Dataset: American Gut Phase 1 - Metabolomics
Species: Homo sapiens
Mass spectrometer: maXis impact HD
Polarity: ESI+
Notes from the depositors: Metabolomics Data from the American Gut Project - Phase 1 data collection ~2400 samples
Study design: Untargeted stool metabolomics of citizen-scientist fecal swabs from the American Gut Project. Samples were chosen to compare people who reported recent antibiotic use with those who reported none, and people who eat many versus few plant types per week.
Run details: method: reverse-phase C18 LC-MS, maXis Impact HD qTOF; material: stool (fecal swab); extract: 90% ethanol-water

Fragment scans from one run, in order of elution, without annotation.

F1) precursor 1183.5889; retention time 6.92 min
1183.591|100
1181.611|37
1179.604|5
1124.566|9
1123.585|9
1123.558|10
1064.541|7
1063.544|13
1003.534|11
1001.544|5
944.509|5
943.492|8
942.526|5
823.467|5

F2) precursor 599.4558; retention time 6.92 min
599.458|15
597.379|5
582.432|10
581.431|25
411.306|5
357.281|5
305.151|5
256.232|19
255.231|100
193.129|5
177.112|5
116.071|5
89.058|10
87.043|7

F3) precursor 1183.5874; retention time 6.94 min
1183.590|100
1181.614|40
1179.602|6
1124.595|7
1123.571|24
1122.586|6
1121.595|5
1063.546|19
1061.563|6
1003.535|12
943.496|16
823.472|5
763.442|6
643.395|5

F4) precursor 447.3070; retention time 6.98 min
447.309|100
445.241|4
445.165|3
444.402|2
427.369|2
340.376|2
256.233|3
255.234|15
245.162|2
229.137|2
166.095|4
165.088|5
141.069|3
117.076|4

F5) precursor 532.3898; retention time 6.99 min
529.333|16
371.203|12
291.219|9
271.118|15
258.108|19
233.174|23
176.135|10
175.133|55
146.111|16
137.106|10
118.090|9
117.091|100
108.083|10
87.043|10

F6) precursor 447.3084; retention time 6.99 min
447.308|100
445.235|4
429.345|2
429.093|2
427.357|3
331.260|2
289.247|3
255.235|4
219.145|2
184.088|2
165.093|13
149.096|3
111.040|3
83.083|2

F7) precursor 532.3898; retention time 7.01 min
529.346|8
415.276|9
371.198|8
235.201|7
233.174|42
217.180|6
204.153|14
175.132|76
146.112|42
135.100|6
117.089|100
115.075|27
99.080|15
87.042|19

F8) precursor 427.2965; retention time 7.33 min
427.301|100
311.255|9
310.350|8
309.281|7
307.263|6
205.193|6
177.825|7
165.151|9
150.134|7
137.129|7
131.083|17
123.121|9
103.038|7
83.088|12

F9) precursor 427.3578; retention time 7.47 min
427.360|100
409.350|16
353.316|9
345.278|13
307.244|8
205.125|9
203.109|8
201.128|6
191.106|7
166.091|12
165.092|75
161.078|6
111.115|8
109.100|9

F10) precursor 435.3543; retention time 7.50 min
433.306|9
377.258|10
370.770|6
276.270|5
267.173|7
263.231|5
258.266|8
235.237|5
213.149|6
165.093|7
135.112|14
116.995|12
110.104|6
98.983|100

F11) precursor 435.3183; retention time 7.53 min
435.315|19
433.295|8
378.267|12
377.269|18
375.293|7
356.306|7
351.313|7
162.092|11
135.120|7
116.995|8
109.001|8
108.091|7
98.984|100
95.085|10

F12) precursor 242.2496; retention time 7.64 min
242.253|100
216.125|12
208.892|11
186.077|10
183.178|7
111.119|12
85.101|20

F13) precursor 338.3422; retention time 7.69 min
338.344|100
336.294|9
321.320|14
303.170|9
296.296|15
279.182|12
265.253|9
240.228|10
153.127|13
121.100|16
111.110|10
97.103|11
85.100|8
83.083|16

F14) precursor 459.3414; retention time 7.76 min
457.345|7
443.347|13
441.333|22
414.353|16
413.347|23
383.319|12
321.320|7
309.286|9
309.260|7
217.181|9
205.125|17
189.095|7
181.193|9
165.092|100

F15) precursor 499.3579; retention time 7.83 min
442.351|62
441.351|48
436.345|57
383.288|55
379.317|52
261.267|48
245.219|48
239.053|48
233.188|48
221.159|53
203.122|48
97.100|72
95.079|47
81.070|100

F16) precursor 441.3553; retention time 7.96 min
441.353|100
439.326|7
438.505|6
383.328|11
323.302|9
303.298|6
281.244|5
263.271|6
223.126|5
141.126|5
135.121|4
109.098|6
85.106|5
81.065|6

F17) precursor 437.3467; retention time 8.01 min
268.170|3
265.023|3
217.072|3
183.176|4
173.122|4
116.993|9
100.988|5
98.984|100

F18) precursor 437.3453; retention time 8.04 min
435.361|6
434.930|7
425.280|5
399.326|4
398.053|5
317.322|9
315.736|5
267.170|5
247.241|6
227.127|5
227.087|4
191.178|6
116.991|15
98.984|100

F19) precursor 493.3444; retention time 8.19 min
434.342|70
433.315|54
373.315|54
371.282|100
261.083|56
255.206|54
207.173|56
204.179|56
197.141|60
178.165|52
163.147|52
98.985|52
95.111|70
81.069|52

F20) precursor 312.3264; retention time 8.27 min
312.328|100
310.311|3
310.232|2
291.188|3
270.315|3
159.117|2
156.100|3
147.116|2
115.051|2
85.100|3

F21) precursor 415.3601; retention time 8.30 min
415.356|100
413.325|9
413.285|8
413.220|8
397.348|12
367.318|8
275.181|6
217.212|8
201.166|11
199.148|8
176.163|9
175.118|6
146.110|10
119.075|7

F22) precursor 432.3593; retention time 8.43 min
432.360|70
229.001|8
213.005|10
205.121|7
203.110|6
197.009|7
192.106|8
191.106|65
189.122|7
164.083|27
152.081|15
151.073|5
116.995|5
98.983|100

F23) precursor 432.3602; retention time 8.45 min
432.359|33
430.382|6
430.325|9
413.334|5
377.203|5
267.174|7
213.009|5
203.102|7
191.106|30
163.071|5
152.082|6
150.067|5
116.993|7
98.983|100

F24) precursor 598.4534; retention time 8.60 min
291.218|17
289.228|17
233.176|22
232.198|18
231.192|23
214.154|49
185.135|42
175.135|53
173.154|100
118.096|20
117.089|60
115.111|57
87.045|21
81.031|18

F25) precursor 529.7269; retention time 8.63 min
367.280|5
358.281|6
349.266|5
234.182|5
233.176|23
176.136|5
175.133|34
118.093|7
117.090|100
115.074|8
108.089|10
101.095|6
99.082|4
87.042|4

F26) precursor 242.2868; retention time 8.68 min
242.284|100
223.111|5
197.159|3
140.134|3
99.080|4
85.099|11

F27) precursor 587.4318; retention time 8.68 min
465.396|10
345.347|10
291.217|13
234.185|10
233.172|37
176.136|11
175.134|45
173.153|31
173.120|10
117.091|100
117.058|13
115.111|65
115.074|11
101.095|11

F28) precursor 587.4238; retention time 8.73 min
525.417|16
465.394|17
405.373|22
345.351|17
291.213|26
233.172|23
175.132|60
173.155|15
137.105|11
121.103|11
117.090|100
117.052|52
115.112|18
101.095|18

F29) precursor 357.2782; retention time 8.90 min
357.282|100
340.359|12
329.127|13
275.186|11
266.293|12
247.175|9
243.212|14
207.125|11
203.026|9
178.111|9
169.086|10
157.144|9
155.075|9
81.067|19

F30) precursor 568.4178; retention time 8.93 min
566.565|57
565.566|88
327.336|19
311.311|20
310.311|100
299.304|17
283.278|18
282.278|79
281.296|48
233.175|20
204.155|22
175.135|71
118.095|19
117.091|51

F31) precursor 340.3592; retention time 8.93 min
340.360|100
338.336|17
338.223|3
303.300|3
287.285|7
249.108|5
187.138|4
172.174|3
140.072|3
139.148|4
135.111|3
102.090|3
97.099|4

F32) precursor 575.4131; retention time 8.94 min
573.367|14
572.029|14
559.479|23
438.754|18
372.247|14
352.250|18
335.255|14
244.163|27
234.173|16
233.175|28
215.149|18
186.126|50
175.131|91
117.091|100

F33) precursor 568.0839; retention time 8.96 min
566.566|29
565.566|79
327.332|12
311.310|12
310.311|40
309.328|12
282.278|62
281.295|13
233.174|28
204.152|13
176.133|14
175.133|60
146.113|30
117.090|100

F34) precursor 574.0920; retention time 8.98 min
572.021|22
331.205|16
291.212|24
255.158|15
244.164|47
233.171|30
215.147|30
186.122|48
175.133|100
146.110|13
117.089|79
115.072|23
101.095|19
81.030|36

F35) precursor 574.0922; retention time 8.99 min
572.032|12
302.711|10
291.212|22
244.172|9
233.176|38
215.145|27
186.123|68
175.133|58
157.124|10
157.106|9
118.093|9
117.090|100
115.075|11
81.029|23

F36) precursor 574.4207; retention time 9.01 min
572.045|8
571.413|13
561.360|8
465.343|8
291.218|17
233.177|43
215.146|12
215.042|7
186.124|39
175.132|49
137.107|7
117.090|100
108.085|16
81.032|9

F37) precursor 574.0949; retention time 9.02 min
572.030|13
425.312|13
292.225|13
273.196|12
234.179|12
233.174|29
215.146|39
186.123|39
175.132|86
166.125|14
117.090|100
115.073|13
99.080|26
81.029|24

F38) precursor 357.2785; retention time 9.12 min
357.283|100
355.242|15
310.311|16
275.206|10
229.158|9
201.126|10
193.118|11
175.107|8
156.094|8
149.131|14
146.107|10
121.099|8
109.103|14
95.085|8

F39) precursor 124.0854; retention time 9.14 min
124.086|100
83.065|4

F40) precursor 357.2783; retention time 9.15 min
357.282|100
355.373|11
338.342|10
293.285|7
280.064|6
275.195|8
248.178|7
190.895|6
187.149|6
177.165|10
109.101|7
107.086|6
90.049|8
81.070|8

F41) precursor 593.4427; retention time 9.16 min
590.479|14
389.249|13
310.307|13
291.214|17
233.172|35
215.146|27
186.124|45
176.135|17
175.132|75
146.116|16
117.090|100
108.087|18
99.078|21
87.043|19

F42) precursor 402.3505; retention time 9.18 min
402.350|100
400.373|7
400.239|5
385.112|6
192.109|6
178.101|4
177.116|4
177.089|19
152.072|5
138.070|15
137.060|30
136.055|12
101.098|4
99.119|5

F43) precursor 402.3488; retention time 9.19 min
402.351|100
400.310|7
400.270|4
385.213|5
321.824|4
223.114|3
195.129|4
177.090|45
157.102|3
148.048|3
138.067|16
137.058|19
136.049|3
121.065|5

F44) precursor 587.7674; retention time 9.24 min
586.042|19
558.029|10
425.316|12
291.218|26
233.175|39
204.150|19
175.134|100
159.133|10
146.113|29
137.108|17
117.091|94
115.073|14
108.085|17
101.094|11

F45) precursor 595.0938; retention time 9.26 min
311.310|20
310.308|45
273.188|18
244.166|20
233.175|37
215.146|27
186.125|32
175.135|78
137.108|21
117.090|100
108.086|36
101.095|27
87.042|28
81.030|23

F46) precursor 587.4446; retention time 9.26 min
584.460|9
558.013|12
291.218|23
233.176|36
204.154|10
176.133|13
175.133|100
146.112|26
137.106|18
117.090|84
115.071|17
108.086|25
99.079|15
87.043|16

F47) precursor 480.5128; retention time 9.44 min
480.517|100
436.359|5
337.230|5
271.238|6
268.224|6
257.217|5
251.128|6
245.153|5
226.209|6
218.058|6
196.129|4
149.094|7
133.090|6
98.981|14

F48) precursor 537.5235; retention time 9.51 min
537.530|70
535.323|14
534.329|17
475.206|13
327.199|11
299.305|57
291.237|14
283.281|24
282.282|100
281.299|29
215.108|11
133.084|17
101.071|15
87.041|14

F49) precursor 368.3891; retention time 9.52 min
368.392|100
366.388|6
350.324|6
349.333|15
316.162|7
285.303|6
281.041|7
242.254|7
193.160|11
172.177|7
158.150|7
151.030|10
116.114|9
83.086|8

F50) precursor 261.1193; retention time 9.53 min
189.076|60
147.066|81
90.975|100

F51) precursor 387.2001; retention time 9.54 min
387.200|100
385.351|8
385.283|29
371.310|9
371.227|9
341.185|8
337.264|6
295.202|10
268.902|9
259.027|7
230.165|10
223.064|10
107.086|13
98.075|11

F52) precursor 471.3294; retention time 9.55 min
471.332|100
429.134|7
427.252|11
361.013|7
283.250|7
246.228|8
205.115|7
204.081|9
189.169|8
181.200|9
133.085|8
89.021|13
84.043|7
81.067|7

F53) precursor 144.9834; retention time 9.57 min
144.985|26
131.960|23
121.964|100

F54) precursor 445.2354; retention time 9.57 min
445.240|100
443.331|33
443.292|33
443.244|10
429.373|18
417.373|8
399.236|22
223.111|12
221.191|11
165.095|24
159.117|9
139.079|10
135.078|17
124.081|9

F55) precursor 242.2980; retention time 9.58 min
123.113|19
86.106|29
85.100|100

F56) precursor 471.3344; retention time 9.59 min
471.328|100
469.440|6
469.281|6
468.559|5
468.479|6
455.180|7
354.268|8
289.177|8
264.744|8
259.248|8
227.070|6
195.210|5
171.117|5
95.083|8

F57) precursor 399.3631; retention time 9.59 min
399.365|100
397.703|8
362.232|7
359.836|7
286.246|7
261.248|7
229.187|6
202.176|8
199.075|6
145.092|6
123.078|6
121.103|6
109.062|16
97.065|17

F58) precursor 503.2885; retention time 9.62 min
501.409|49
488.229|45
459.326|40
458.279|43
457.278|74
454.412|66
369.224|45
331.208|66
307.193|43
264.271|100
260.251|60
252.273|55
191.102|51
88.048|72

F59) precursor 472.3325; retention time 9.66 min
472.335|100
435.359|17
415.273|26
414.354|23
354.266|31
277.213|19
260.011|15
233.188|25
221.224|20
209.231|23
179.175|19
177.086|19
169.103|36
98.985|18

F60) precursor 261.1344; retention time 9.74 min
198.201|92
173.092|75
133.065|92
90.975|100

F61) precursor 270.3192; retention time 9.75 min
270.316|100
240.201|9
213.141|11
143.089|10
142.089|8
99.119|11
91.055|10
85.098|10
84.089|8
83.084|7

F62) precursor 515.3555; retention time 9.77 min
515.354|100
513.496|11
513.391|9
513.348|6
513.195|5
512.085|5
410.320|5
383.304|5
374.257|5
277.913|7
253.139|6
249.184|7
201.174|7
100.120|6

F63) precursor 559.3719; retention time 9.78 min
557.451|43
557.373|49
556.361|89
516.339|35
515.314|83
513.369|36
473.280|45
457.302|31
411.272|40
354.987|33
337.042|35
312.297|40
123.087|42
87.043|100

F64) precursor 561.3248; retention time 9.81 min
561.325|96
559.523|8
559.380|100
558.524|6
536.345|7
519.041|9
516.317|11
515.325|11
327.344|6
310.313|9
282.276|26
258.130|6
168.077|6
124.086|12

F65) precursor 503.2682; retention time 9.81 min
501.367|59
501.322|24
495.865|23
458.277|53
457.283|100
415.260|24
399.250|33
341.195|23
311.289|26
243.132|24
131.084|44
127.043|51

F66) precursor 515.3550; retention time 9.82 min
515.358|100
513.448|7
513.357|5
512.484|7
512.299|6
512.246|7
475.184|5
453.312|4
444.824|5
427.257|4
375.184|5
344.192|6
208.915|4
151.146|5

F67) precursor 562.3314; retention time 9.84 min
560.381|53
559.525|17
559.381|100
559.314|16
515.316|17
460.978|11
457.297|12
333.091|8
328.336|9
310.309|57
299.310|7
282.278|22
264.258|9
181.160|8

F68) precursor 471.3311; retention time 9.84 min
471.331|100
469.247|13
468.426|8
351.048|7
308.106|5
288.201|6
240.025|9
171.011|5
161.139|8
160.082|11
137.119|7
98.987|6
90.974|6

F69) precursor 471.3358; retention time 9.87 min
471.329|100
469.399|5
469.308|9
468.398|7
468.277|6
370.211|8
354.166|4
307.114|6
257.277|8
231.059|4
189.147|5
164.150|5
155.177|8
133.082|5

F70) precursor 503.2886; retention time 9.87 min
503.281|100
501.769|6
501.480|12
501.401|9
501.341|21
501.131|6
465.015|6
460.979|6
458.280|10
457.277|24
387.209|9
335.100|7
219.175|6
168.073|7

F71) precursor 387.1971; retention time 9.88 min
387.193|100
385.296|5
385.251|51
381.123|9
377.116|6
371.224|11
369.212|11
341.184|13
339.347|7
299.058|6
123.080|10
89.050|7

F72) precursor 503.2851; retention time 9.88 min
503.282|100
501.354|5
501.324|5
458.293|8
457.274|18
429.288|6
413.378|7
411.308|5
399.241|6
274.002|5
241.091|5
208.916|8
117.088|5
98.985|5

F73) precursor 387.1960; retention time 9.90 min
387.201|100
385.302|12
385.258|21
384.284|5
342.197|9
341.189|20
330.332|6
325.200|4
325.060|7
193.000|7
152.042|5
137.058|4
131.067|6
96.091|4

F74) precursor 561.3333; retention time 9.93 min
561.325|88
559.519|10
559.463|6
559.380|100
558.221|6
553.036|6
473.278|8
441.334|7
390.897|8
310.310|15
282.286|15
155.083|6
124.083|8
124.041|6

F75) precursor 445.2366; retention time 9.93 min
443.336|100
443.298|25
442.941|14
442.396|13
400.238|37
399.231|26
377.320|14
373.379|13
341.190|17
300.167|14
229.994|11
163.111|15
147.115|9

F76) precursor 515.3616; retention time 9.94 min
515.357|100
513.511|7
513.378|7
513.340|5
512.483|4
453.814|3
336.803|3
259.187|5
177.113|4
133.087|3
98.983|7
95.086|4
84.043|3
80.947|4

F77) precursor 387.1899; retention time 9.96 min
385.361|25
385.256|100
385.053|20
384.934|21
371.232|19
341.201|52
283.151|21

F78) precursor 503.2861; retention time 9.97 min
503.283|100
501.370|7
501.328|17
500.365|4
459.032|4
458.281|5
458.190|5
457.285|13
447.253|5
418.282|7
225.108|4
196.093|4
121.099|5
95.087|6

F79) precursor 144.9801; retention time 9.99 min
144.983|16
131.961|22
123.962|5
121.965|100

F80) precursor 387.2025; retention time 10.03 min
387.204|100
385.278|18
385.254|18
385.182|6
369.150|8
342.187|4
341.201|13
341.176|13
304.108|6
219.990|9
211.186|4
89.062|4

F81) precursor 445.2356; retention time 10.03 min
445.240|100
443.331|13
443.303|7
426.969|5
400.231|4
399.231|5
289.285|3
251.202|5
177.110|3
165.093|6
139.079|4
134.087|6
117.089|7

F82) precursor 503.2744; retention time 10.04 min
501.541|37
501.392|72
501.335|77
500.461|45
484.317|28
483.340|46
458.269|31
457.275|100
436.978|30
384.662|41
295.177|45
201.166|39
192.185|52
168.076|34

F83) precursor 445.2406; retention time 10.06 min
445.239|100
443.332|39
443.248|4
442.363|5
400.236|6
399.243|12
355.209|5
353.232|5
323.149|5
295.202|4
217.084|4
196.121|5
177.090|5
161.133|5

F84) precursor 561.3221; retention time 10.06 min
561.329|100
559.530|17
559.381|80
516.327|11
515.691|7
515.325|8
493.302|8
471.331|7
457.284|9
443.262|5
411.265|6
357.158|6
281.288|6
281.258|6

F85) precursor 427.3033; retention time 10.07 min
427.300|100
425.320|7
425.235|5
424.489|6
424.403|6
382.196|9
381.293|8
347.313|7
339.149|6
231.185|8
119.088|8
115.965|9

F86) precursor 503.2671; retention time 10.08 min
501.400|17
501.341|100
487.283|22
466.213|28
463.275|23
459.253|19
457.295|67
411.239|41
375.165|29
370.225|54
335.224|28
233.200|22
204.191|28
88.044|29

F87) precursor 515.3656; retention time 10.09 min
512.519|65
512.484|50
476.414|91
469.307|100
368.801|70
343.423|74
315.081|41
290.191|76
217.108|48
185.897|43
181.953|61
133.089|59
101.059|61
80.046|76

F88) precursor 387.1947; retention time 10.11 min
385.289|36
385.251|100
385.145|21
371.220|17
369.369|20
367.103|17
342.196|39
341.189|38
283.265|15
201.080|28
170.966|25
161.084|27

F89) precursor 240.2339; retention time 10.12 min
198.222|100
183.217|96
182.979|79
172.091|79
142.156|96
85.102|68

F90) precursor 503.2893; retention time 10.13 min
503.282|100
501.380|15
483.343|4
458.277|6
457.272|9
431.357|3
427.414|3
399.233|13
352.790|5
206.160|3
167.070|3
119.089|5
103.039|5
84.040|5

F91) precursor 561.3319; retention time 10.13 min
561.324|100
559.505|16
559.376|92
558.564|9
519.021|5
515.316|17
476.181|6
458.289|7
346.100|6
310.313|5
299.290|7
282.289|13
139.075|6
101.057|9
